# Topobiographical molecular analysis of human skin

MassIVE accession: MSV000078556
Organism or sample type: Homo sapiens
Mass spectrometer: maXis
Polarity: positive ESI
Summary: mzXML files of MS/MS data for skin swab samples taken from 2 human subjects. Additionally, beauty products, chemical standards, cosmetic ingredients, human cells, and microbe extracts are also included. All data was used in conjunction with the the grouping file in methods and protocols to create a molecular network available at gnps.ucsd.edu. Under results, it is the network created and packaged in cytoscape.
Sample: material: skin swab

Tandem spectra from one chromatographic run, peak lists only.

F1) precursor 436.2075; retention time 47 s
122.095 [100] 105.069 [63] 123.097 [14] 103.054 [11] 106.072 [9] 274.041 [6] 247.123 [5] 322.023 [5] 223.087 [5] 239.965 [5]

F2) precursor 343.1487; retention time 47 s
163.074 [100] 105.032 [71] 164.077 [37] 106.035 [18] 256.072 [10] 119.073 [9] 123.099 [9] 165.075 [9] 166.090 [9] 109.064 [9]

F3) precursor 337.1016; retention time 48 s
337.102 [100] 122.097 [10] 105.070 [5] 300.090 [5] 105.961 [4] 230.081 [4] 299.009 [4] 145.044 [4] 335.133 [4] 110.069 [3]

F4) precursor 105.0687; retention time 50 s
105.069 [100] 103.053 [15]

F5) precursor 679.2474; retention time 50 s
365.134 [100] 337.104 [50] 366.137 [27] 338.107 [16] 367.142 [6] 139.033 [4] 304.130 [4] 240.027 [4] 559.216 [4] 197.782 [4]

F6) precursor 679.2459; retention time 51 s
365.133 [100] 337.103 [46] 366.138 [17] 338.110 [7] 367.144 [5] 127.039 [3] 105.034 [3] 499.077 [3]

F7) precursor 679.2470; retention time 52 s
365.134 [100] 337.103 [57] 366.139 [27] 338.107 [16] 367.138 [11] 272.214 [5] 380.131 [5] 239.097 [5] 225.129 [4] 368.140 [4]

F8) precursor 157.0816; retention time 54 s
157.081 [100] 111.044 [13] 141.088 [12] 137.018 [12] 111.969 [10] 144.029 [10] 113.064 [10] 93.063 [9] 140.043 [9] 155.032 [9]

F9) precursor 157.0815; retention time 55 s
157.082 [100] 111.044 [21] 141.086 [15] 155.103 [12] 139.074 [11] 91.056 [10] 93.032 [8] 100.078 [8] 111.079 [8] 132.023 [8]

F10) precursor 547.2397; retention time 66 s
205.096 [100] 188.070 [77] 146.059 [40] 144.079 [18] 337.101 [12] 206.101 [12] 118.064 [10] 189.071 [9] 147.062 [7] 365.137 [6]

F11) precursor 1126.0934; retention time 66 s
205.096 [100] 188.069 [87] 922.012 [41] 146.058 [21] 189.070 [17] 923.002 [13] 206.101 [9] 159.090 [8] 144.082 [6] 170.060 [5]

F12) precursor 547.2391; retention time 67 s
188.069 [100] 205.096 [97] 146.058 [46] 144.078 [15] 206.099 [11] 159.090 [10] 118.065 [9] 337.104 [9] 189.067 [7] 132.079 [6]

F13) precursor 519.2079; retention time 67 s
205.095 [100] 188.069 [79] 146.059 [49] 206.099 [22] 118.064 [13] 144.080 [11] 189.073 [9] 170.061 [8] 132.079 [7] 142.062 [6]

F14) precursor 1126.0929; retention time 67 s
205.096 [100] 188.069 [87] 922.008 [38] 146.059 [22] 189.071 [17] 206.098 [17] 923.012 [10] 789.990 [7] 118.064 [5] 147.060 [5]

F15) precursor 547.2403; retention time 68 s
205.096 [100] 188.070 [66] 146.058 [26] 206.099 [16] 189.072 [8] 337.105 [6] 144.077 [5] 209.125 [4] 118.064 [3] 233.080 [3]

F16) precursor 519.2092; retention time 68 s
188.070 [100] 205.095 [92] 146.058 [48] 206.098 [22] 118.064 [15] 170.058 [15] 147.063 [13] 132.078 [12] 144.080 [10] 189.073 [9]

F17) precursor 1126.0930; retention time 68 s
205.096 [100] 188.069 [68] 922.007 [30] 206.100 [17] 146.058 [14] 189.072 [12] 923.017 [11] 190.077 [7] 159.090 [6] 790.007 [5]

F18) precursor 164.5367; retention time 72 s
105.032 [100] 106.037 [36] 135.021 [20] 128.975 [19] 157.054 [19] 147.048 [18] 121.968 [17] 125.034 [16] 135.051 [16] 120.078 [15]

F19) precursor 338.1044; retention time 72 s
188.068 [100] 338.104 [91] 205.094 [70] 146.061 [60] 144.080 [51] 118.064 [30] 142.064 [21] 206.096 [20] 225.093 [19] 130.064 [16]

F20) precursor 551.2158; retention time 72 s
205.095 [100] 188.069 [75] 206.101 [55] 146.059 [49] 365.134 [30] 189.072 [27] 209.123 [26] 144.079 [23] 337.106 [21] 190.072 [18]

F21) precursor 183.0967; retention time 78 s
183.097 [100] 97.967 [26] 159.967 [22] 167.067 [14] 141.958 [12] 123.044 [11] 164.072 [11] 148.038 [9] 121.073 [9] 153.068 [9]

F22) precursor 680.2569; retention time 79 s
365.134 [100] 337.104 [61] 366.141 [34] 338.106 [15] 186.080 [5] 568.915 [5] 405.077 [5] 367.141 [5] 339.105 [5] 291.082 [4]

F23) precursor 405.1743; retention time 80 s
245.068 [100] 263.079 [30] 359.171 [28] 246.069 [19] 137.029 [16] 199.067 [15] 141.019 [14] 243.080 [13] 96.997 [12] 177.095 [10]

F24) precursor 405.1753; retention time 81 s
245.067 [100] 263.078 [43] 359.173 [30] 199.062 [17] 217.072 [17] 246.071 [14] 244.067 [11] 227.055 [9] 405.172 [9] 173.047 [9]

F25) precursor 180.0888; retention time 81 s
180.089 [100] 171.084 [76] 143.103 [41] 97.967 [17] 127.048 [15] 162.079 [15] 163.129 [15] 121.106 [11] 119.091 [11] 114.953 [9]

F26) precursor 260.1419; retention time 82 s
180.088 [100] 143.107 [27] 171.084 [17] 181.095 [15] 181.056 [12] 242.024 [10] 243.027 [10] 199.061 [9] 125.094 [9] 245.065 [9]

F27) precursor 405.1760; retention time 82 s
245.068 [100] 359.169 [33] 263.078 [28] 217.071 [20] 173.049 [20] 199.060 [20] 360.173 [19] 246.072 [17] 181.053 [15] 129.018 [10]

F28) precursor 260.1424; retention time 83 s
180.089 [100] 143.107 [21] 171.084 [14] 199.063 [12] 243.030 [11] 181.052 [10] 142.064 [8] 217.077 [6] 241.030 [5] 91.030 [5]

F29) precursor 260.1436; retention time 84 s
180.089 [100] 171.084 [41] 243.032 [30] 125.096 [27] 199.063 [25] 143.105 [25] 91.031 [16] 100.036 [15] 217.075 [15] 181.051 [14]

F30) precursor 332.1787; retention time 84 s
149.058 [100] 105.033 [40] 150.061 [14] 132.099 [10] 174.097 [7] 85.121 [7] 262.127 [7] 193.995 [6] 216.035 [6] 285.077 [6]
